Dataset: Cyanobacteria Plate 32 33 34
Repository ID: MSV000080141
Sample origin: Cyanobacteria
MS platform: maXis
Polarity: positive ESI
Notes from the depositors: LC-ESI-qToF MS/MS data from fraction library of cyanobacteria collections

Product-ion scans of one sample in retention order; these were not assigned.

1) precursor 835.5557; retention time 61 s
173.091 <1>
215.129 <1>
226.951 <2>
301.204 <1>
495.297 <2>
709.408 <1>
710.411 <1>
831.732 <1>
832.582 <1>
833.568 <1>
835.555 <100>

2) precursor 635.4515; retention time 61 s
226.958 <1>
362.928 <3>
363.253 <1>
496.345 <1>
509.309 <5>
510.309 <2>
520.570 <1>
567.348 <2>
568.353 <1>
632.501 <1>
633.446 <4>
635.450 <100>

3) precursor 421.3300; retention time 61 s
226.955 <6>
377.213 <4>
421.332 <100>

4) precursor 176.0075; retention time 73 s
97.994 <9>
98.989 <3>
101.004 <15>
107.000 <27>
107.997 <9>
108.995 <4>
116.005 <100>
117.003 <9>
118.000 <7>
125.011 <22>
126.011 <5>
137.002 <15>
137.999 <5>
146.007 <55>
147.005 <14>
148.003 <7>

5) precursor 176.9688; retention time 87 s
97.995 <27>
98.996 <7>
101.003 <24>
107.000 <22>
108.996 <5>
116.005 <100>
117.003 <10>
118.000 <5>
120.000 <5>
125.012 <27>
126.008 <6>
134.983 <7>
137.002 <15>
138.998 <7>
146.008 <41>
147.005 <11>
148.000 <8>
176.971 <7>

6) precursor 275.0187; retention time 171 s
107.088 <2>
109.103 <2>
117.068 <1>
131.083 <2>
133.100 <3>
135.079 <2>
135.116 <4>
143.085 <2>
145.098 <2>
154.064 <3>
159.077 <2>
161.094 <2>
168.070 <2>
179.107 <7>
180.111 <2>
181.078 <9>
182.080 <2>
183.057 <3>
185.094 <2>
193.085 <2>
195.093 <32>
196.099 <9>
197.118 <15>
215.142 <4>
217.088 <1>
217.120 <2>
228.089 <5>
241.152 <2>
246.985 <2>
247.975 <2>
259.996 <37>
260.998 <5>
261.993 <32>
262.999 <5>
273.167 <4>
275.019 <100>

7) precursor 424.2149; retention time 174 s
99.028 <9>
109.103 <20>
133.099 <9>
135.082 <10>
140.052 <9>
141.057 <9>
147.080 <14>
149.097 <10>
153.055 <11>
163.075 <18>
164.110 <12>
166.073 <9>
179.107 <11>
180.110 <10>
181.095 <10>
195.099 <11>
201.057 <9>
211.132 <10>
212.092 <9>
252.106 <14>
254.120 <14>
255.054 <11>
265.125 <10>
271.165 <9>
287.192 <9>
315.152 <11>
323.143 <9>
347.184 <9>
363.177 <15>
406.202 <13>
407.206 <12>
408.220 <11>
422.190 <12>
422.238 <21>
422.294 <9>
424.214 <100>

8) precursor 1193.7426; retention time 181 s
474.259 <3>
601.360 <100>
602.361 <28>
603.364 <6>
615.375 <81>
616.378 <31>
617.379 <5>

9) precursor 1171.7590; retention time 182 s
100.112 <3>
114.128 <3>
128.071 <3>
207.114 <3>
208.097 <3>
225.124 <8>
327.265 <3>
355.261 <8>
369.276 <3>
452.311 <2>
579.378 <100>
580.380 <33>
581.382 <6>
593.392 <29>
594.396 <10>
595.399 <2>

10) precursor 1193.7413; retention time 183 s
474.259 <4>
601.359 <100>
602.361 <33>
603.363 <6>
615.374 <100>
616.377 <33>
617.377 <7>

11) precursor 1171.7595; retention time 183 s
100.112 <4>
114.128 <5>
128.070 <4>
207.115 <4>
208.097 <4>
225.125 <8>
226.130 <2>
242.173 <2>
327.263 <4>
355.258 <8>
369.276 <4>
579.376 <100>
580.379 <38>
581.381 <7>
593.392 <28>
594.395 <10>

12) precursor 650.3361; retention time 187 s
109.100 <15>
114.126 <9>
134.095 <25>
145.105 <8>
149.096 <11>
151.071 <9>
161.099 <9>
164.065 <6>
168.102 <22>
186.111 <6>
188.053 <7>
200.128 <63>
201.131 <13>
214.143 <16>
216.105 <7>
257.123 <7>
257.182 <13>
258.183 <9>
267.174 <6>
277.178 <14>
279.170 <35>
280.173 <16>
285.180 <100>
286.185 <13>
299.197 <10>
315.169 <15>
319.144 <7>
321.289 <10>
345.169 <7>
349.199 <28>
350.202 <7>
366.159 <10>
446.263 <57>
447.267 <17>
593.387 <11>
650.336 <58>

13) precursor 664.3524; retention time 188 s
132.101 <2>
149.096 <3>
158.118 <3>
168.102 <12>
186.112 <14>
187.116 <3>
214.108 <6>
214.144 <48>
215.147 <6>
216.101 <10>
271.201 <20>
272.207 <3>
293.184 <8>
294.187 <2>
299.197 <100>
300.198 <16>
301.200 <3>
329.168 <2>
347.198 <3>
349.203 <2>
460.280 <56>
461.283 <15>
462.288 <2>
661.362 <3>
664.352 <59>

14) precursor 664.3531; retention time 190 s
100.113 <6>
109.100 <5>
134.095 <7>
149.095 <3>
158.114 <4>
159.080 <3>
167.081 <4>
168.101 <19>
179.108 <3>
186.114 <13>
205.101 <4>
214.107 <10>
214.143 <37>
215.146 <9>
216.100 <9>
229.117 <3>
237.151 <3>
271.201 <20>
283.189 <3>
289.141 <4>
293.186 <12>
299.196 <100>
300.201 <19>
301.178 <3>
301.207 <3>
307.189 <3>
315.174 <5>
347.193 <4>
349.198 <3>
355.189 <3>
356.194 <4>
366.162 <6>
460.280 <55>
461.284 <14>
661.367 <3>
664.353 <46>

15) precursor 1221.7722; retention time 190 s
446.197 <4>
474.253 <5>
502.280 <6>
615.373 <91>
616.377 <37>
617.377 <8>
618.374 <3>
629.387 <100>
629.516 <4>
630.392 <36>
630.511 <3>
631.390 <7>
632.389 <5>
1221.779 <2>

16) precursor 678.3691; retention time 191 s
100.112 <73>
101.115 <3>
105.070 <2>
126.128 <4>
133.101 <3>
135.115 <2>
149.093 <3>
155.100 <2>
165.091 <2>
168.102 <8>
173.096 <3>
173.131 <3>
199.151 <3>
207.098 <2>
216.101 <6>
217.132 <3>
228.161 <3>
233.109 <3>
251.103 <3>
285.216 <7>
286.220 <3>
313.212 <100>
314.214 <24>
315.217 <6>
345.159 <3>
347.196 <5>
349.197 <5>
350.198 <3>
355.191 <3>
375.212 <2>
389.199 <3>
474.298 <60>
475.298 <17>
476.302 <3>
676.285 <2>
678.368 <70>

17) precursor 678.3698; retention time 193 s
100.112 <45>
101.117 <7>
109.105 <4>
121.099 <4>
133.099 <4>
137.096 <4>
145.066 <5>
146.117 <5>
147.113 <3>
157.102 <4>
163.075 <5>
168.102 <7>
169.103 <3>
190.135 <3>
201.128 <3>
215.144 <3>
216.100 <4>
229.125 <3>
231.140 <5>
257.117 <3>
285.217 <11>
307.198 <5>
308.207 <4>
313.212 <100>
314.216 <17>
347.193 <4>
351.210 <3>
355.190 <3>
370.168 <3>
471.234 <4>
474.296 <38>
475.298 <9>
476.310 <4>
539.268 <3>
675.353 <3>
678.368 <72>

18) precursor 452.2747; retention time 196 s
98.059 <7>
111.043 <9>
119.083 <4>
124.111 <4>
126.057 <4>
128.070 <75>
129.072 <7>
137.060 <4>
137.086 <4>
140.072 <6>
153.050 <4>
158.153 <10>
161.094 <5>
163.078 <4>
166.086 <4>
177.126 <4>
180.102 <13>
200.165 <36>
201.163 <5>
202.171 <4>
207.113 <96>
208.096 <100>
209.098 <17>
225.123 <94>
226.126 <13>
227.127 <4>
228.160 <17>
229.164 <4>
325.210 <13>
326.219 <5>
338.200 <14>
346.276 <5>
364.284 <18>
365.287 <10>
450.221 <7>
452.273 <64>

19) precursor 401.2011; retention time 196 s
93.067 <2>
99.024 <2>
105.069 <2>
107.086 <2>
109.099 <3>
111.025 <2>
117.070 <2>
119.085 <4>
120.057 <4>
121.069 <1>
121.101 <3>
127.058 <1>
133.101 <2>
135.078 <2>
137.096 <2>
142.069 <2>
143.086 <1>
147.080 <4>
153.071 <5>
154.073 <1>
157.102 <1>
158.152 <3>
159.084 <1>
164.107 <2>
171.080 <1>
179.105 <2>
181.070 <1>
226.162 <2>
230.094 <1>
254.158 <3>
255.158 <1>
264.144 <2>
284.143 <1>
300.116 <2>
339.190 <1>
401.202 <100>

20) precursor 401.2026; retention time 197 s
103.030 <2>
105.070 <2>
109.101 <5>
119.085 <5>
120.056 <3>
121.100 <3>
127.024 <1>
127.057 <2>
129.068 <2>
130.079 <2>
133.102 <2>
135.081 <3>
137.095 <2>
142.069 <3>
143.088 <2>
146.037 <2>
147.080 <2>
149.097 <2>
152.107 <2>
153.072 <2>
158.154 <3>
164.108 <2>
181.070 <1>
184.115 <4>
199.082 <2>
200.078 <2>
224.105 <2>
226.162 <4>
254.157 <3>
266.130 <2>
300.115 <3>
301.162 <2>
381.208 <1>
385.241 <2>
399.215 <3>
401.202 <100>

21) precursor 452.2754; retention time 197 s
96.044 <8>
98.059 <13>
102.091 <7>
119.084 <7>
123.077 <6>
124.110 <14>
128.071 <78>
129.074 <10>
131.084 <6>
135.044 <6>
140.071 <8>
148.075 <10>
149.094 <6>
153.056 <8>
158.151 <13>
159.159 <10>
166.085 <6>
166.122 <7>
168.081 <10>
180.103 <7>
200.165 <70>
201.168 <8>
207.113 <100>
208.098 <81>
209.098 <22>
211.143 <7>
225.123 <91>
225.165 <6>
226.126 <16>
228.158 <13>
325.209 <7>
338.208 <17>
346.270 <20>
364.283 <32>
365.287 <8>
452.274 <72>

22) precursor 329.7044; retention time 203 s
100.111 <18>
101.114 <3>
114.091 <3>
120.081 <3>
128.107 <3>
132.102 <17>
135.079 <3>
149.098 <4>
150.120 <15>
159.076 <3>
168.138 <25>
171.112 <7>
172.169 <7>
173.027 <5>
186.150 <37>
187.152 <6>
188.053 <100>
189.057 <7>
196.132 <37>
197.097 <3>
197.140 <5>
205.079 <54>
206.083 <5>
207.076 <4>
210.149 <16>
211.152 <4>
214.143 <72>
215.148 <10>
228.165 <4>
264.162 <3>
271.170 <9>
299.233 <7>
313.180 <3>
323.236 <7>
327.228 <35>
329.703 <38>

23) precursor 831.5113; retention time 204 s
98.059 <6>
107.084 <3>
125.096 <6>
128.071 <5>
140.069 <3>
140.143 <5>
153.091 <4>
171.101 <4>
182.154 <8>
183.155 <2>
206.154 <3>
207.111 <5>
208.098 <16>
209.101 <5>
211.133 <2>
224.165 <100>
225.123 <2>
225.167 <14>
284.183 <7>
619.406 <4>
831.511 <59>

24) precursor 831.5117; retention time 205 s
67.982 <2>
98.060 <5>
107.086 <3>
125.096 <7>
128.072 <9>
129.073 <4>
140.143 <13>
141.119 <3>
142.120 <3>
163.108 <3>
166.124 <2>
171.101 <10>
173.100 <3>
182.154 <17>
206.154 <3>
207.113 <7>
208.097 <12>
209.102 <6>
210.149 <5>
213.127 <3>
224.165 <100>
224.207 <4>
225.121 <4>
225.169 <17>
282.173 <4>
283.175 <2>
284.187 <9>
285.187 <3>
367.291 <2>
445.253 <3>
481.269 <3>
619.399 <5>
771.516 <3>
827.391 <2>
829.395 <3>
831.508 <61>

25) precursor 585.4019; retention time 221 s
114.128 <70>
115.131 <12>
155.084 <2>
172.098 <2>
175.145 <3>
181.125 <4>
227.213 <3>
230.123 <3>
237.130 <2>
251.164 <2>
255.206 <5>
256.208 <3>
257.122 <3>
306.212 <2>
348.185 <2>
357.219 <2>
368.291 <3>
404.196 <3>
416.247 <2>
546.337 <2>
583.265 <4>
583.336 <2>
585.401 <100>

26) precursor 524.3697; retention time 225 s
100.111 <12>
109.066 <4>
109.103 <5>
114.090 <10>
142.084 <14>
157.101 <7>
184.133 <15>
185.135 <3>
186.137 <3>
215.111 <3>
221.184 <4>
227.172 <3>
280.194 <15>
289.180 <6>
378.247 <4>
379.198 <3>
395.231 <4>
411.286 <24>
423.176 <4>
438.211 <4>
464.237 <3>
522.281 <4>
524.371 <100>

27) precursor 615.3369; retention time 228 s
114.128 <13>
145.100 <5>
149.097 <5>
214.049 <6>
235.109 <3>
284.162 <4>
295.164 <5>
296.163 <4>
307.170 <4>
331.194 <4>
335.186 <5>
351.204 <3>
357.200 <5>
370.174 <47>
370.260 <4>
371.177 <10>
372.177 <4>
414.195 <4>
456.249 <19>
456.341 <4>
586.254 <5>
599.211 <3>
613.292 <4>
615.337 <100>

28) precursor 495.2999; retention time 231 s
105.000 <1>
121.101 <1>
147.083 <1>
189.093 <1>
207.110 <2>
221.190 <1>
223.103 <3>
225.112 <3>
227.140 <2>
235.101 <25>
236.106 <3>
237.111 <2>
241.111 <2>
251.160 <4>
253.111 <44>
254.115 <8>
255.124 <2>
259.121 <5>
265.178 <3>
267.128 <24>
268.128 <6>
269.125 <1>
271.121 <39>
272.125 <3>
273.142 <2>
274.138 <2>
285.138 <58>
286.142 <9>
287.138 <2>
289.132 <3>
303.147 <41>
304.152 <7>
463.272 <2>
464.277 <2>
493.279 <7>
495.300 <100>

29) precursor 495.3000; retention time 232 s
104.999 <2>
109.102 <1>
124.089 <1>
165.092 <1>
170.115 <1>
172.099 <1>
223.099 <2>
229.149 <1>
235.101 <23>
236.103 <5>
241.109 <4>
251.162 <2>
253.111 <34>
254.113 <4>
255.124 <3>
259.121 <3>
266.138 <1>
267.127 <26>
267.185 <1>
268.128 <3>
271.122 <27>
272.128 <3>
273.136 <2>
285.137 <49>
286.139 <8>
287.145 <1>
289.134 <3>
303.148 <32>
304.153 <6>
307.146 <2>
393.193 <1>
417.200 <1>
463.272 <3>
476.174 <1>
493.275 <4>
495.300 <100>

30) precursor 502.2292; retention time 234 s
133.102 <4>
135.116 <2>
153.053 <6>
155.072 <4>
251.161 <4>
273.144 <100>
274.148 <21>
275.155 <3>
277.181 <2>
291.194 <2>
320.221 <3>
334.241 <2>
390.262 <8>
391.266 <3>
401.144 <5>
422.230 <2>
499.272 <9>
500.272 <10>
502.229 <35>
